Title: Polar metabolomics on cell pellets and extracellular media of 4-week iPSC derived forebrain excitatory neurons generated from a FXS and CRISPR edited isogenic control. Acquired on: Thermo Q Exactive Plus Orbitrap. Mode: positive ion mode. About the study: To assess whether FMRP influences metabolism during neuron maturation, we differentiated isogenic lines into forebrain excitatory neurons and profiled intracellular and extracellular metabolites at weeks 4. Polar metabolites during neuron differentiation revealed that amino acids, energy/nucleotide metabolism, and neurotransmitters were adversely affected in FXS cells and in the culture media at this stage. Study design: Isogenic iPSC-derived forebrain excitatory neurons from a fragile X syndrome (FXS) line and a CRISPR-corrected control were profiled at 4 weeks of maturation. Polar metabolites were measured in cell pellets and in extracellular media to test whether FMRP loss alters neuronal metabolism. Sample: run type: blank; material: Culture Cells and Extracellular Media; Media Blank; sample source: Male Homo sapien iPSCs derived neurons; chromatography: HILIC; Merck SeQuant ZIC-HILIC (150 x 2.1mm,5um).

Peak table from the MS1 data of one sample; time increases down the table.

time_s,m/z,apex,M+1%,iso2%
147,230.175,1.9e5,-,-
147,441.332,1.2e5,-,-
147,318.191,1.1e5,-,-
147,198.113,1.0e5,-,-
147,168.102,8.5e4,-,-
147,140.038,7.0e4,-,-
147,244.119,6.6e4,-,-
148,265.129,8.4e5,12,-
148,283.175,8.1e5,-,-
148,239.139,6.8e5,15,-
148,249.134,5.7e5,-,-
148,460.218,4.1e5,-,-
148,198.149,3.1e5,-,-
148,453.343,2.8e5,-,-
148,297.102,2.3e5,-,-
148,158.118,1.8e5,-,-
148,225.999,1.8e5,-,-
148,172.097,1.8e5,-,-
148,142.098,1.6e5,-,-
148,216.159,1.6e5,-,-
148,274.165,1.6e5,-,-
148,261.121,1.4e5,-,-
148,180.102,1.3e5,-,-
148,156.102,1.2e5,-,-
148,288.180,1.1e5,-,-
148,258.170,1.0e5,-,-
148,211.108,8.8e4,-,-
148,151.112,7.8e4,-,-
148,212.128,6.5e4,-,-
150,488.154,7.4e5,21,-
150,402.212,7.3e5,-,-
150,256.175,4.3e5,-,-
150,340.259,4.0e5,-,-
150,194.081,2.9e5,-,-
150,174.149,2.5e5,-,-
150,195.088,2.5e5,-,-
150,202.108,2.2e5,-,-
150,117.103,2.2e5,-,-
150,209.103,1.9e5,-,-
150,126.092,1.6e5,-,-
150,193.134,1.4e5,-,-
150,118.123,1.3e5,-,-
150,278.248,1.3e5,-,-
150,133.086,1.2e5,-,-
150,177.077,1.2e5,-,-
150,140.107,1.2e5,-,-
150,184.133,1.0e5,-,-
150,135.081,1.0e5,-,-
150,214.099,7.1e4,-,-
150,152.107,6.1e4,-,-
151,137.082,7.1e5,9,-
151,282.114,5.2e5,23,-
151,100.051,5.1e5,-,-
151,87.056,4.5e5,-,-
151,116.144,2.8e5,-,-
151,85.040,2.1e5,-,-
151,155.118,2.0e5,-,-
151,151.087,1.7e5,-,-
151,272.186,1.5e5,-,-
151,201.160,1.4e5,-,-
151,330.191,1.2e5,-,-
151,72.045,1.2e5,-,-
151,208.097,1.1e5,-,-
151,232.119,1.0e5,-,-
151,108.081,9.5e4,-,-
151,83.086,9.1e4,-,-
151,214.108,9.0e4,-,-
151,124.051,8.1e4,-,-
151,89.108,7.7e4,-,-
152,95.061,8.7e5,-,-
152,125.071,8.3e5,-,-
152,85.077,6.8e5,-,-
152,151.098,6.3e5,-,-
152,152.082,5.8e5,-,-
152,86.061,5.4e5,-,-
152,128.082,3.6e5,-,-
152,227.175,3.4e5,-,-
152,168.113,2.6e5,-,-
152,123.041,2.6e5,-,-
152,141.102,2.2e5,-,-
152,162.103,1.8e5,-,-
152,103.087,1.4e5,-,-
152,180.113,1.4e5,-,-
152,169.108,1.3e5,-,-
152,186.124,1.1e5,-,-
152,89.060,1.1e5,-,-
152,146.154,1.0e5,-,-
152,153.114,9.6e4,-,-
152,91.051,8.0e4,-,-
152,158.093,7.9e4,-,-
152,246.134,7.3e4,-,-
152,230.139,7.1e4,-,-
152,174.076,6.2e4,-,-
154,163.098,6.3e5,-,-
154,109.076,5.7e5,-,-
154,148.087,4.9e5,-,-
154,138.103,4.3e5,-,-
154,84.081,3.5e5,-,-
154,102.092,3.5e5,-,-
154,267.174,3.3e5,-,-
